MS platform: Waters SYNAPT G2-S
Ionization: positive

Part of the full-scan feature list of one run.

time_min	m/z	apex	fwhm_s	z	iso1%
11.84	714.746	2.9e2	20	-	-
11.84	464.861	2.7e2	92	-	-
11.84	559.091	2.4e2	15	-	-
11.84	163.087	2.4e2	48	-	-
11.84	437.205	2.0e2	44	-	-
11.84	334.097	1.8e2	41	-	-
11.90	152.118	6.2e2	56	-	-
11.90	171.063	4.5e2	52	-	-
11.90	229.068	3.6e2	36	-	-
11.90	175.124	3.3e2	96	-	-
11.90	808.739	2.9e2	72	-	-
11.90	617.246	2.5e2	28	-	-
11.90	182.190	2.3e2	92	-	-
11.90	211.093	2.0e2	36	-	-
11.90	787.580	2.0e2	20	-	-
11.90	376.255	2.0e2	52	-	-
11.90	156.081	2.0e2	75	-	-
11.90	444.241	1.6e2	51	-	-
11.98	175.132	6.1e2	44	-	-
11.98	141.102	3.8e2	111	-	-
11.98	550.628	3.2e2	87	-	-
11.98	174.088	2.6e2	31	-	-
11.98	290.848	2.0e2	41	-	-
11.98	179.156	1.8e2	60	-	-
12.03	831.678	5.9e2	48	-	-
12.03	400.819	4.7e2	56	-	-
12.03	126.078	3.1e2	33	-	-
12.03	189.051	2.7e2	111	-	-
12.03	804.649	2.7e2	100	-	-
12.03	521.206	2.6e2	35	-	-
12.03	231.139	1.8e2	36	-	-
12.03	451.158	1.6e2	31	-	-
12.11	355.282	4.1e2	56	-	-
12.11	164.083	2.9e2	79	-	-
12.11	637.244	2.8e2	118	-	-
12.11	192.136	2.4e2	52	-	-
12.11	684.201	2.1e2	41	-	-
12.11	601.271	2.0e2	52	-	-
12.17	111.092	9.7e2	207	-	-
12.17	817.667	6.8e2	80	-	-
12.17	734.803	5.6e2	80	-	-
12.17	301.140	4.0e2	87	-	-
12.17	277.105	4.0e2	59	-	-
12.17	373.221	2.9e2	64	-	-
12.17	162.113	2.5e2	69	-	-
12.17	126.103	2.0e2	59	-	-
12.17	349.126	2.0e2	41	-	-
12.25	122.097	1.2e3	240	-	-
12.25	817.657	4.8e2	36	-	-
12.25	150.977	3.8e2	96	-	-
12.25	505.167	3.7e2	151	-	-
12.25	286.949	3.2e2	48	-	-
12.25	401.137	3.1e2	43	-	-
12.25	719.520	2.6e2	20	-	-
12.25	240.003	2.5e2	35	-	-
12.25	130.158	2.3e2	43	-	-
12.25	836.736	1.8e2	43	-	-
12.31	761.566	4.4e2	36	-	-
12.31	435.166	3.1e2	63	-	-
12.31	141.984	2.9e2	48	-	-
12.31	207.099	2.9e2	28	-	-
12.31	124.076	2.7e2	163	-	-
12.31	352.896	2.6e2	23	-	-
12.31	520.817	2.5e2	51	-	-
12.31	338.284	2.3e2	59	-	-
12.31	274.095	2.1e2	28	-	-
12.31	789.599	2.0e2	39	-	-
12.31	152.063	1.9e2	48	-	-
12.31	562.802	1.9e2	36	-	-
12.36	229.106	4.6e2	36	-	-
12.36	194.129	4.3e2	80	-	-
12.36	179.118	3.6e2	202	-	-
12.36	464.856	3.6e2	48	-	-
12.36	609.256	2.5e2	28	-	-
12.44	421.146	7.2e2	67	-	-
12.44	834.742	5.0e2	103	-	-
12.44	153.113	4.4e2	80	-	-
12.44	468.804	3.5e2	92	-	-
12.44	172.112	2.7e2	36	-	-
12.44	632.110	2.2e2	39	-	-
12.44	833.682	2.2e2	59	-	-
12.44	177.103	2.2e2	20	-	-
12.44	159.100	2.0e2	35	-	-
12.44	166.951	2.0e2	72	-	-
12.50	165.103	4.5e2	111	-	-
12.50	280.096	4.0e2	87	-	-
12.50	138.092	4.0e2	91	-	-
12.50	204.124	2.9e2	56	-	-
12.50	672.764	2.7e2	184	-	-
12.50	604.780	2.4e2	33	-	-
12.50	414.270	2.3e2	44	-	-
12.50	140.069	2.0e2	28	-	-
12.58	162.103	1.1e3	131	-	-
12.58	271.151	7.2e2	84	-	-
12.58	229.068	4.5e2	56	-	-
12.58	843.679	2.9e2	51	-	-
12.58	143.118	2.0e2	36	-	-
12.58	725.300	1.9e2	24	-	-
12.63	233.078	7.9e2	240	-	-
12.63	149.107	5.2e2	171	-	-
